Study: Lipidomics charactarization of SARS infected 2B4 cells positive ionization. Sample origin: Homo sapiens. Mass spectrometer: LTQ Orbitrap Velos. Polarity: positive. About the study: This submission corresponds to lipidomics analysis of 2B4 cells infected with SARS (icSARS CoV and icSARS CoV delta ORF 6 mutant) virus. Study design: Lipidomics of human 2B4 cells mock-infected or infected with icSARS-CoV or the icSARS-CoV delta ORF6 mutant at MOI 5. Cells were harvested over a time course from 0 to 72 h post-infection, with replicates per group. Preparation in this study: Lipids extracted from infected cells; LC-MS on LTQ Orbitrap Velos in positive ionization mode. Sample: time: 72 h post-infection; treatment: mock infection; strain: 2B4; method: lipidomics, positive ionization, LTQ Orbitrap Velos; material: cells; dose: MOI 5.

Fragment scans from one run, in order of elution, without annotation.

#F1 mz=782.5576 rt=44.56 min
major, above 40% of base peak: [723.511]
moderate, 10-40%: [184.019 599.532]
minor, below 10%: [724.236]

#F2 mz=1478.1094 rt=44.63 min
major, above 40% of base peak: [718.633 760.630]
moderate, 10-40%: [732.616 774.640 943.677]
minor, below 10%: [692.662 706.819 716.651 717.615 719.685 734.696 744.665 746.673 761.751 762.719 772.790 786.677 1419.242]

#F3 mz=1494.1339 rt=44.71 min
major, above 40% of base peak: [734.607 760.622]
moderate, 10-40%: [732.597 733.661 748.692 761.634 774.676]
minor, below 10%: [735.755 747.738 762.653 775.683 787.755 917.764 943.709 1435.222]

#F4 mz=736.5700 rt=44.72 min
major, above 40% of base peak: [184.029]
moderate, 10-40%: [185.017 186.022]
minor, below 10%: [378.270]

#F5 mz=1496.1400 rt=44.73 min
major, above 40% of base peak: [734.620 735.612 736.623 760.603 761.648 762.640]
moderate, 10-40%: [748.645 749.672 775.742 776.791 1437.217]
minor, below 10%: [733.755 750.660 763.587 774.701 918.643 944.823 945.807]

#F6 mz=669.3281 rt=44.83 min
major, above 40% of base peak: [295.263 652.230]
moderate, 10-40%: [339.997]
minor, below 10%: [277.243]

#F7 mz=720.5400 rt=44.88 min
major, above 40% of base peak: [579.533]
moderate, 10-40%: [184.011 578.612]
minor, below 10%: [184.971 577.563 580.232]

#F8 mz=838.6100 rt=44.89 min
major, above 40% of base peak: [183.999]
moderate, 10-40%: [184.987 653.579]
minor, below 10%: [186.017]

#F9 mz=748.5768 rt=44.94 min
major, above 40% of base peak: [184.037 364.265]
moderate, 10-40%: [385.276 730.548]
minor, below 10%: [184.838 390.315 607.574 705.512]

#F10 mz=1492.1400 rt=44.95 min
major, above 40% of base peak: [732.604 760.610]
moderate, 10-40%: [706.566 746.617 774.622 786.726]
minor, below 10%: [733.645 734.704 748.577 758.606 761.669 800.661 915.727 943.763 1433.110]

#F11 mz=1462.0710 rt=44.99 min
major, above 40% of base peak: [718.558 744.672 770.707]
moderate, 10-40%: [577.549 603.496 692.672 702.717 706.539 716.553 730.603 732.749 746.604 756.640 758.765 760.573 884.669 885.668 1403.089]

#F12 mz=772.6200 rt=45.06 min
major, above 40% of base peak: [184.030]
moderate, 10-40%: [185.025 729.520]
minor, below 10%: [186.006 603.583 631.550 713.517]

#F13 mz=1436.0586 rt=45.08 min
major, above 40% of base peak: [704.481 706.718 718.598 732.737]
moderate, 10-40%: [577.630 705.599 730.591 733.660 758.723 760.794 787.671 901.763 916.580 1377.384]
minor, below 10%: [719.828 745.570 746.636 885.663]

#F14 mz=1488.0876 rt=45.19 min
major, above 40% of base peak: [718.703 720.716 744.626 770.695]
moderate, 10-40%: [603.511 693.709 706.671 719.658 731.484 732.642 771.681 782.717 910.741 1429.048]
minor, below 10%: [721.878 745.314 911.790 953.978]

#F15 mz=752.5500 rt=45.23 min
major, above 40% of base peak: [611.545]
moderate, 10-40%: [364.259 365.258 390.272 392.280 393.285 394.302 734.587]
minor, below 10%: [359.258 360.257 361.268 363.281 366.245 387.282 388.292 389.321 391.268 612.162]

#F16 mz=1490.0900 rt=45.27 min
major, above 40% of base peak: [730.558 732.692 758.742 760.595 786.728]
moderate, 10-40%: [703.771 704.646 734.705 744.641 746.711 756.656 770.759 772.702 774.695 784.666 787.763 969.875 970.798]

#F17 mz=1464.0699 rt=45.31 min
major, above 40% of base peak: [704.648 732.594 760.717 943.781 944.787]
moderate, 10-40%: [703.634 706.632 718.750 730.692 761.754 762.554 774.728]
minor, below 10%: [691.132 707.690 719.609 745.822 758.844 786.677]

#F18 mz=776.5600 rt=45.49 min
major, above 40% of base peak: [390.260]
moderate, 10-40%: [184.025 364.251 387.268 418.305 635.582 758.597]
minor, below 10%: [185.010 185.995 359.237 391.294 392.294 413.307 416.294 591.547]

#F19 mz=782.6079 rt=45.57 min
major, above 40% of base peak: [184.030 723.524]
moderate, 10-40%: [599.510]
minor, below 10%: [627.561 641.570 722.690]

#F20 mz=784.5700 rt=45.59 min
major, above 40% of base peak: [184.019]
moderate, 10-40%: [724.531 725.541]
minor, below 10%: [184.957 600.541 601.582 723.585]

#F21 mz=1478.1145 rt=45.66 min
major, above 40% of base peak: [718.523 760.604]
moderate, 10-40%: [692.581 732.674 786.635 1419.251]
minor, below 10%: [719.215 734.672 744.738 745.652 746.700 761.600 762.640 771.774 774.616 800.643 901.701 943.710]

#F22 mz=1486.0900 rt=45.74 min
major, above 40% of base peak: [692.694 718.635 768.682]
moderate, 10-40%: [627.660 704.630 744.715 770.679 782.600 794.789 796.690 901.757]
minor, below 10%: [706.641 716.624 732.522 742.588 767.661 769.811 808.691]

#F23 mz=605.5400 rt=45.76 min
major, above 40% of base peak: [265.221 266.224]
moderate, 10-40%: [247.176 248.198 267.213 321.308 322.274 531.518 549.443]
minor, below 10%: [135.040 137.112 149.133 151.094 165.135 249.237 323.277 341.336 530.488]

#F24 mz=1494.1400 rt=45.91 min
major, above 40% of base peak: [734.615 760.614]
moderate, 10-40%: [733.694 748.664 761.607 774.643]
minor, below 10%: [732.579 747.661 762.632 775.697 787.712 917.663 943.733 944.752 1435.131]

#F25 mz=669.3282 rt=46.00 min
major, above 40% of base peak: [295.254 652.244]
moderate, 10-40%: [339.982 613.464]
minor, below 10%: [277.256 283.244 545.601 557.420 650.775]

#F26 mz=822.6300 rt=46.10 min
major, above 40% of base peak: [183.996]
moderate, 10-40%: [681.581 763.532]
minor, below 10%: [184.966 185.968 555.395 637.527 639.511 680.654]

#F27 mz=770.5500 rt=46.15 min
major, above 40% of base peak: [629.549]
moderate, 10-40%: [184.014 628.626]
minor, below 10%: [627.580 630.198]

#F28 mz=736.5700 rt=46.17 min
major, above 40% of base peak: [184.015]
moderate, 10-40%: [185.000 186.025]
minor, below 10%: [378.262 556.514 718.558]

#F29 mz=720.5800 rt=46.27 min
major, above 40% of base peak: [184.042 579.579]
moderate, 10-40%: [185.039]
minor, below 10%: [186.034 280.270 577.569 578.575]

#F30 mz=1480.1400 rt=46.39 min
major, above 40% of base peak: [718.641 719.631 720.619 760.609 761.659 762.642]
moderate, 10-40%: [706.655 732.598 733.656 734.619 735.677 745.647 746.718 774.644 775.664 776.646 944.748 1421.152]

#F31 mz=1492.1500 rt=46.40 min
major, above 40% of base peak: [718.571 732.601 760.589 774.599]
moderate, 10-40%: [744.599 745.594 746.620 748.608 788.732 1433.070]
minor, below 10%: [706.681 734.629 747.649 758.663 762.635 786.615 901.728 957.677]

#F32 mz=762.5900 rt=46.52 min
major, above 40% of base peak: [184.023]
moderate, 10-40%: [185.010 185.994]

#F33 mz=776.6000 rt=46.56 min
major, above 40% of base peak: [184.019]
moderate, 10-40%: [185.009 390.254]
minor, below 10%: [185.996 385.263 387.275 392.265 418.241 635.534 758.564]

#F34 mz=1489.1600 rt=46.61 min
major, above 40% of base peak: [744.642 745.614]
moderate, 10-40%: [758.658 759.622 770.698 771.644]
minor, below 10%: [718.648 719.599 746.223 830.808 927.698 928.717 1430.220]

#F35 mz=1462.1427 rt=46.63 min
major, above 40% of base peak: [718.591 744.608]
moderate, 10-40%: [732.615 758.631]
minor, below 10%: [719.312 745.547 901.625 927.667 1403.107]

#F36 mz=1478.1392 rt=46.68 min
major, above 40% of base peak: [718.607 760.614]
moderate, 10-40%: [732.597 734.592 744.620 774.613]
minor, below 10%: [733.665 745.628 746.614 748.657 758.702 759.685 901.725 943.740 1419.121]

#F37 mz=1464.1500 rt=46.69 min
major, above 40% of base peak: [718.622 719.624 720.610 744.622 745.654 746.643]
moderate, 10-40%: [732.718 760.690 1405.203]
minor, below 10%: [733.717 734.703 758.617 759.697 901.641 902.655 903.789 928.792 929.719]

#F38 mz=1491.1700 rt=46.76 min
major, above 40% of base peak: [744.605 745.632 746.639 747.647]
moderate, 10-40%: [759.691 760.649 928.775]
minor, below 10%: [719.622 720.648 758.601 761.726 771.811 772.775 773.690 927.683 929.774 930.702 1432.257]

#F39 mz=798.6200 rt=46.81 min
major, above 40% of base peak: [184.032]
moderate, 10-40%: [185.031 739.560]
minor, below 10%: [186.003 615.590 657.618 738.549 755.503]

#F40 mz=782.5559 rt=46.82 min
major, above 40% of base peak: [184.041 627.585 723.526]
moderate, 10-40%: [599.533]
minor, below 10%: [628.238 641.596]

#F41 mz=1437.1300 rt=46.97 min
major, above 40% of base peak: [718.621 719.618]
moderate, 10-40%: [732.646 733.635]
minor, below 10%: [692.646 693.549 744.681 745.679 901.669 902.656 1378.090]

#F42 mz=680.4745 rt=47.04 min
major, above 40% of base peak: [624.448]
moderate, 10-40%: [535.562 557.601 623.514 662.551 663.526 680.481]
minor, below 10%: [184.087 185.113 186.083 393.355 394.476 518.591 567.535 568.404 635.676 671.212 672.401]

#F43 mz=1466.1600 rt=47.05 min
major, above 40% of base peak: [718.620 719.641 720.630 746.669 747.654 748.635]
moderate, 10-40%: [721.638 733.653 734.650 745.686 760.674 761.689 1407.268]
minor, below 10%: [722.629 732.659 762.658 902.683 903.778]

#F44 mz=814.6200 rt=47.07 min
major, above 40% of base peak: [184.004]
moderate, 10-40%: [184.988 629.580]
minor, below 10%: [185.986 628.523 673.642 755.602 771.582]

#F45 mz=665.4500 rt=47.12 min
major, above 40% of base peak: [609.424]
moderate, 10-40%: [553.371 608.491]
minor, below 10%: [552.397 610.150]

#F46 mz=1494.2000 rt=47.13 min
major, above 40% of base peak: [746.641 747.649 748.643]
moderate, 10-40%: [734.713 760.624 761.747 762.735 774.725 1435.212]
minor, below 10%: [718.659 719.644 720.611 745.646 749.601 775.703 929.818 930.779 931.694]

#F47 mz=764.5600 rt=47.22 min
major, above 40% of base peak: [378.264 387.266]
moderate, 10-40%: [184.008 623.545 746.587]
minor, below 10%: [185.021 186.015 359.250 361.295 392.261 404.268 406.265 579.554]

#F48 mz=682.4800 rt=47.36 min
major, above 40% of base peak: [264.225 502.519]
moderate, 10-40%: [520.498 536.605 558.631 665.461 673.489]
minor, below 10%: [279.201 280.282 331.391 399.278 400.363 503.444 504.596 626.598 638.433 649.425 664.479]

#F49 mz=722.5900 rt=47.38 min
major, above 40% of base peak: [184.045]
moderate, 10-40%: [185.028 186.030 663.504]
minor, below 10%: [364.265]

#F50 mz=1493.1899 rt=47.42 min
major, above 40% of base peak: [746.633 747.661]
moderate, 10-40%: [760.685 761.726]
minor, below 10%: [720.734 721.724 748.582 772.602 773.650 929.738 930.747 1434.248]

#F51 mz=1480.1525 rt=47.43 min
major, above 40% of base peak: [720.625 734.620 746.650 760.623]
moderate, 10-40%: [719.690 747.693 748.600 761.612 762.625 774.667 1421.217]
minor, below 10%: [718.694 721.584 732.617 733.582 903.757 917.764 943.657]

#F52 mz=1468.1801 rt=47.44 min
major, above 40% of base peak: [720.604 721.615 722.606 746.659 747.629 748.627]
moderate, 10-40%: [734.641 735.628 761.695 762.734 1409.206]
minor, below 10%: [736.698 749.685 760.768 904.807 905.708 930.651 931.726]

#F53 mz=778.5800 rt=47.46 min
major, above 40% of base peak: [390.303]
moderate, 10-40%: [389.338 392.311 393.312 394.322 760.629]
minor, below 10%: [385.316 386.302 387.315 637.623]

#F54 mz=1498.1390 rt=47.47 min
major, above 40% of base peak: [748.724 749.699 750.710 763.705 780.626 794.692 1498.117]
moderate, 10-40%: [706.683 723.730 737.669 751.681 754.512 761.452 762.481 766.683 777.865 795.593 1439.133]

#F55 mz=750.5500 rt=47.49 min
major, above 40% of base peak: [364.241 387.267 390.268 392.282]
moderate, 10-40%: [184.027 185.035 359.216 361.236 609.544 732.569]
minor, below 10%: [186.023 187.048 266.230 365.181 366.289]

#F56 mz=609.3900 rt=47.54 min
major, above 40% of base peak: [355.042 553.337]
moderate, 10-40%: [552.356]
minor, below 10%: [221.017 281.007 371.063 496.264 497.259 577.078]

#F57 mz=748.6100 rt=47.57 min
major, above 40% of base peak: [184.023]
moderate, 10-40%: [185.016 186.009]
minor, below 10%: [364.237]

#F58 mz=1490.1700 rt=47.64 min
major, above 40% of base peak: [744.610 746.637]
moderate, 10-40%: [758.632 760.651 772.744]
minor, below 10%: [718.559 720.686 745.665 770.626 927.678 929.712 1431.179]

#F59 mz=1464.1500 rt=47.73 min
major, above 40% of base peak: [718.602 720.631 746.646]
moderate, 10-40%: [732.620 744.619 760.667]
minor, below 10%: [719.752 734.727 745.635 758.686 901.686 903.692 927.678 929.692 1405.158]

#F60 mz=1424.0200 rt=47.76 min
major, above 40% of base peak: [678.641 703.699 704.685 718.654 720.708 721.752 903.828]
moderate, 10-40%: [705.654 706.654 719.564 732.528 734.551 746.624 886.731 902.859 904.714 1365.171]
minor, below 10%: [686.531]

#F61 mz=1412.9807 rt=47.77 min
major, above 40% of base peak: [692.703 693.711 720.675 721.722]
moderate, 10-40%: [690.573 706.712 707.678 722.518 735.785 749.760 875.721]
minor, below 10%: [734.880 805.748 806.875 876.797 904.661 1266.825 1354.101]

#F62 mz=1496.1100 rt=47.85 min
major, above 40% of base peak: [747.642 748.637 749.650]
moderate, 10-40%: [721.680 722.584 746.626 750.675 761.678 762.681 763.692 774.745 775.692]
minor, below 10%: [720.818 735.692 736.622 773.704 776.694 1437.269]

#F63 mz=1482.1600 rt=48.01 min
major, above 40% of base peak: [720.598 721.617 722.610 761.613 762.628]
moderate, 10-40%: [734.677 735.672 736.580 746.638 747.677 748.658 760.622 1423.095]
minor, below 10%: [774.742 775.709 776.713 944.750 945.779]

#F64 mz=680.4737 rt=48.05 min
major, above 40% of base peak: [624.555 663.571]
moderate, 10-40%: [184.956 341.398 419.515 557.528 583.746 662.601]
minor, below 10%: [211.054 311.310 396.373 418.257 441.493 495.339 561.707 568.384 608.389 627.396]

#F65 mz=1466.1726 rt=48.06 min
major, above 40% of base peak: [720.636 746.626]
moderate, 10-40%: [734.656 760.635]
minor, below 10%: [719.664 721.630 722.604 747.693 748.767 903.718 929.688 1407.222]

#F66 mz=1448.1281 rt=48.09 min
major, above 40% of base peak: [704.570 716.477 730.719 732.762 744.718 746.764 758.709 885.552 927.737]
moderate, 10-40%: [490.279 702.517 720.633 742.512 745.664 772.741 859.503 913.457 928.896]

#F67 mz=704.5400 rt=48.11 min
major, above 40% of base peak: [364.256 365.264 366.259]
moderate, 10-40%: [184.015 339.286 340.281 341.274 686.574]
minor, below 10%: [184.992 390.296 391.272 392.285 563.553]

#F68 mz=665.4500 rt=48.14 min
major, above 40% of base peak: [609.421]
moderate, 10-40%: [553.380 608.490]
minor, below 10%: [552.385 610.187]

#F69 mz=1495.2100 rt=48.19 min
major, above 40% of base peak: [746.606 747.641 748.646 749.647]
moderate, 10-40%: [720.640 721.668 735.692 760.608 761.646 762.644 773.650 774.645 775.635]
minor, below 10%: [734.651 763.782 931.752 932.756 1436.161]

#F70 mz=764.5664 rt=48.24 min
major, above 40% of base peak: [184.016 378.276 623.549]
moderate, 10-40%: [185.070 186.011 387.303 406.309 746.676]
minor, below 10%: [187.032 280.304 359.278 373.371 379.238 392.357 404.348 579.550 663.513 705.593]

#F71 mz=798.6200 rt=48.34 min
major, above 40% of base peak: [184.036]
moderate, 10-40%: [185.001 755.562]
minor, below 10%: [186.025 657.579 739.520]

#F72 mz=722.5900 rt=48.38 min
major, above 40% of base peak: [184.026]
moderate, 10-40%: [185.030 186.023]
minor, below 10%: [663.457]

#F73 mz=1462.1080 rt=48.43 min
major, above 40% of base peak: [718.657 744.680 746.774]
moderate, 10-40%: [692.671 716.739 720.749 742.663 758.682 927.729 1403.332]
minor, below 10%: [704.679 717.583 732.778 734.681 760.710 772.588 901.845 929.818]

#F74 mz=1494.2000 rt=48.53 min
major, above 40% of base peak: [746.681 747.671 748.663]
moderate, 10-40%: [720.604 734.648 760.660 761.694 762.692 773.669 774.655 1435.181]
minor, below 10%: [721.645 722.604 733.692 772.777 929.722 930.724 931.800]
